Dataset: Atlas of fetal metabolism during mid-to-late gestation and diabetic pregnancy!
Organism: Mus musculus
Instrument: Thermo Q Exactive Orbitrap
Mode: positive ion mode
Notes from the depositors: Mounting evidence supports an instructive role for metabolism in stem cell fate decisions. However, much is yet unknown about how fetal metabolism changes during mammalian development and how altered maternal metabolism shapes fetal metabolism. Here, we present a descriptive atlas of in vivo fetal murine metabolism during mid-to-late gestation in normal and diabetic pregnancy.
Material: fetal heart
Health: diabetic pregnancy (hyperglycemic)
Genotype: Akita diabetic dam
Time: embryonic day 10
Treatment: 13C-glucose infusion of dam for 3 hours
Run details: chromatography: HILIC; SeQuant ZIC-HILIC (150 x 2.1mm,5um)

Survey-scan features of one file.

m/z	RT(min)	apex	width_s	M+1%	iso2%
220.8972	17.26	7.8e3	33	-	-
212.1340	17.26	7.6e3	29	-	-
133.0974	17.26	6.2e3	188	-	-
374.8546	17.26	5.8e3	44	-	-
358.9185	17.26	5.2e3	51	-	-
79.0143	17.26	4.6e3	15	-	-
438.8399	17.32	1.0e4	286	-	-
250.9334	17.32	8.6e3	159	-	-
390.8777	17.32	6.4e3	324	-	-
175.1192	17.32	5.8e3	173	-	-
440.8376	17.32	4.3e3	37	-	-
206.9438	17.38	1.5e4	163	-	-
180.9643	17.38	9.3e3	177	-	-
226.9045	17.38	6.1e3	73	-	-
362.0233	17.38	4.6e3	87	-	-
268.8935	17.44	2.9e4	152	-	-
228.9512	17.44	1.2e4	338	-	-
186.9122	17.44	9.9e3	112	-	-
292.9082	17.44	8.9e3	84	-	-
340.0412	17.44	5.9e3	236	-	-
266.9149	17.44	4.2e3	80	-	-
202.9219	17.50	8.6e4	341	-	-
186.9443	17.50	5.1e4	303	13	-
234.9180	17.50	3.0e4	65	-	-
238.8988	17.50	7.0e3	247	-	-
328.9102	17.50	5.8e3	102	-	-
142.9483	17.56	5.5e4	254	-	-
164.9303	17.56	3.8e4	145	-	-
218.9489	17.56	2.6e4	335	-	-
226.9366	17.56	2.2e4	148	-	-
422.8643	17.56	1.2e4	300	-	-
362.8979	17.56	1.2e4	324	-	-
212.1090	17.56	8.4e3	76	-	-
244.9335	17.56	5.4e3	176	-	-
524.8577	17.56	5.0e3	173	-	-
462.8579	17.56	4.5e3	109	-	-
262.2380	17.56	4.3e3	59	-	-
284.9202	17.56	4.2e3	134	-	-
228.9343	17.56	4.1e3	22	-	-
198.9058	17.56	4.1e3	33	-	-
212.0846	17.63	2.4e4	98	-	-
262.9383	17.63	9.5e3	331	-	-
122.9702	17.63	5.4e3	264	-	-
140.9717	17.69	4.0e4	334	-	-
120.9726	17.75	3.9e4	341	-	-
212.0142	17.75	2.2e4	26	-	-
223.9545	17.75	7.7e3	282	-	-
188.9418	17.75	7.2e3	251	-	-
280.9115	17.75	5.4e3	137	-	-
405.1997	17.75	4.7e3	137	-	-
184.9616	17.81	9.8e3	334	-	-
198.9621	17.81	6.5e3	327	-	-
212.1788	17.87	2.6e4	33	-	-
212.0635	17.93	2.3e4	18	-	-
406.8877	17.99	1.1e4	293	-	-
222.9214	17.99	5.3e3	134	-	-
79.0144	17.99	4.4e3	36	-	-
113.1078	17.99	4.1e3	40	-	-
239.9325	18.05	9.7e3	327	-	-
306.9285	18.05	7.2e3	331	-	-
278.9281	18.11	6.2e3	313	-	-
454.8696	18.11	5.5e3	275	-	-
140.9593	18.11	5.2e3	201	-	-
124.0042	18.11	5.0e3	327	-	-
298.9222	18.11	4.4e3	76	-	-
220.9255	18.23	1.0e4	271	-	-
126.0778	18.23	7.4e3	51	-	-
262.1438	18.23	4.3e3	54	-	-
298.9594	18.23	4.0e3	133	-	-
340.9158	18.30	2.3e4	337	-	-
536.8642	18.41	4.9e3	233	-	-
212.1305	18.47	2.6e4	29	-	-
384.9056	18.47	8.6e3	331	-	-
303.9031	18.47	5.7e3	324	-	-
212.0913	18.59	5.8e4	50	-	-
195.9744	18.59	7.3e3	324	-	-
400.8825	18.59	6.0e3	334	-	-
297.9602	18.65	3.4e4	351	-	-
296.9262	18.65	3.1e4	341	-	-
212.0146	18.65	2.3e4	36	-	-
201.9731	18.65	6.6e3	324	-	-
258.9287	18.65	5.2e3	306	-	-
354.0357	18.65	4.3e3	137	-	-
119.0859	18.65	4.0e3	14	-	-
257.9330	18.65	4.0e3	109	-	-
212.1368	18.71	1.1e4	123	-	-
212.1089	18.71	8.7e3	118	-	-
223.9803	18.71	7.2e3	316	-	-
340.0292	18.71	4.3e3	133	-	-
147.1130	18.71	4.3e3	209	-	-
121.9734	18.77	5.0e3	327	-	-
178.9565	18.77	4.5e3	180	-	-
203.9560	18.83	4.6e4	345	-	-
217.9503	18.83	1.6e4	331	-	-
252.1444	18.83	5.4e3	363	-	-
458.8862	18.83	5.2e3	330	-	-
79.0141	18.89	4.4e3	18	-	-
338.8946	18.89	4.3e3	79	-	-
212.0115	19.01	1.8e4	14	-	-
102.0135	19.01	6.5e3	353	-	-
172.1698	19.01	4.2e3	97	-	-
264.1592	19.01	4.1e3	36	-	-
198.9057	19.07	4.2e3	140	-	-
187.0967	19.07	4.1e3	174	-	-
203.0068	19.13	1.1e4	324	-	-
274.9596	19.13	9.5e3	320	-	-
271.1432	19.13	4.8e3	25	-	-
367.9113	19.13	4.2e3	159	-	-
198.9435	19.19	4.4e3	32	-	-
212.1387	19.25	1.0e4	32	-	-
352.9206	19.25	5.4e3	313	-	-
212.0535	19.37	9.9e3	195	-	-
355.9462	19.37	4.8e3	262	-	-
166.0647	19.43	1.3e4	359	-	-
143.0398	19.49	1.5e5	356	-	-
219.9830	19.49	4.3e4	334	-	-
188.1759	19.49	1.9e4	89	-	-
180.0030	19.49	1.1e4	294	-	-
437.8984	19.49	6.2e3	316	-	-
331.9444	19.49	5.8e3	299	-	-
199.0758	19.49	5.1e3	110	-	-
221.0742	19.49	4.4e3	47	-	-
299.9567	19.55	4.3e3	284	-	-
153.0912	19.67	4.2e3	93	-	-
432.8875	19.73	5.4e3	298	-	-
201.1238	19.73	5.0e3	363	-	-
462.1466	19.73	4.8e3	334	-	-
215.1577	19.73	4.5e3	32	-	-
222.9464	19.79	1.1e4	337	-	-
316.9912	19.79	1.0e4	330	-	-
144.0432	19.85	6.7e3	346	-	-
253.9671	19.85	5.5e3	273	-	-
415.9159	19.90	4.4e3	198	-	-
212.1772	19.96	2.7e4	153	-	-
328.9102	20.02	4.1e3	79	-	-
242.1580	20.02	4.0e3	49	-	-
196.9672	20.08	1.7e4	334	-	-
161.0503	20.08	4.7e3	327	-	-
343.8950	20.08	4.6e3	253	-	-
198.9436	20.14	4.0e3	53	-	-
212.0748	20.20	9.8e3	147	-	-
174.1603	20.20	4.2e3	60	-	-
212.0636	20.26	2.3e4	67	-	-
300.9232	20.26	1.5e4	334	-	-
79.0296	20.26	4.9e3	64	-	-
321.9129	20.32	6.9e3	383	-	-
197.0172	20.38	9.3e4	323	-	-
198.0012	20.38	4.5e4	337	-	-
120.0240	20.38	2.1e4	349	-	-
212.1356	20.38	1.3e4	32	-	-
212.0515	20.38	1.0e4	106	-	-
88.0585	20.38	1.0e4	411	-	-
195.9831	20.44	4.7e4	331	-	-
199.9965	20.44	1.8e4	324	-	-
256.9837	20.44	8.6e3	329	-	-
212.1383	20.50	1.1e4	60	-	-
161.0367	20.50	5.0e3	302	-	-
375.9034	20.50	4.5e3	232	-	-
319.9295	20.55	5.3e3	294	-	-
212.0144	20.61	2.3e4	74	-	-
277.9576	20.61	1.7e4	322	-	-
198.0169	20.61	5.2e3	265	-	-
332.0537	20.61	4.2e3	154	-	-
216.0481	20.67	2.9e4	313	-	-
212.1037	20.67	2.0e4	338	-	-
403.9379	20.67	7.7e3	287	-	-
325.9606	20.67	7.5e3	294	-	-
538.8400	20.67	6.6e3	309	-	-
419.8929	20.67	5.6e3	323	-	-
273.9602	20.73	7.6e4	333	-	-
123.0407	20.73	6.0e4	373	-	-
212.1269	20.73	2.5e4	42	-	-
359.9219	20.73	7.3e3	324	-	-
212.0713	20.73	7.1e3	103	-	-
288.1958	20.73	5.7e3	356	-	-
175.9902	20.73	5.1e3	233	-	-
295.0092	20.73	4.8e3	258	-	-
274.9062	20.73	4.2e3	161	-	-
274.9940	20.79	3.1e4	325	-	-
212.1291	20.79	2.9e4	99	-	-
142.0058	20.79	2.5e4	335	-	-
274.9441	20.79	2.5e4	337	-	-
294.0252	20.79	2.0e4	326	-	-
337.9409	20.79	6.8e3	309	-	-
259.9630	20.79	6.0e3	313	-	-
437.9250	20.79	5.9e3	283	-	-
348.9783	20.79	4.3e3	186	-	-
80.0213	20.79	4.1e3	60	-	-
178.9689	20.85	1.8e4	316	-	-
239.0141	20.85	9.6e3	324	-	-
347.9815	20.85	6.1e3	290	-	-
275.9569	20.90	6.0e3	316	-	-
360.9023	20.90	5.8e3	306	-	-
188.0246	20.90	4.1e3	32	-	-
344.9553	20.90	4.1e3	21	-	-
212.0607	20.96	2.8e4	49	-	-
162.0708	20.96	2.6e4	369	-	-
79.0143	20.96	5.1e3	81	-	-
180.0868	20.96	4.9e3	334	-	-
338.8946	20.96	4.5e3	102	-	-
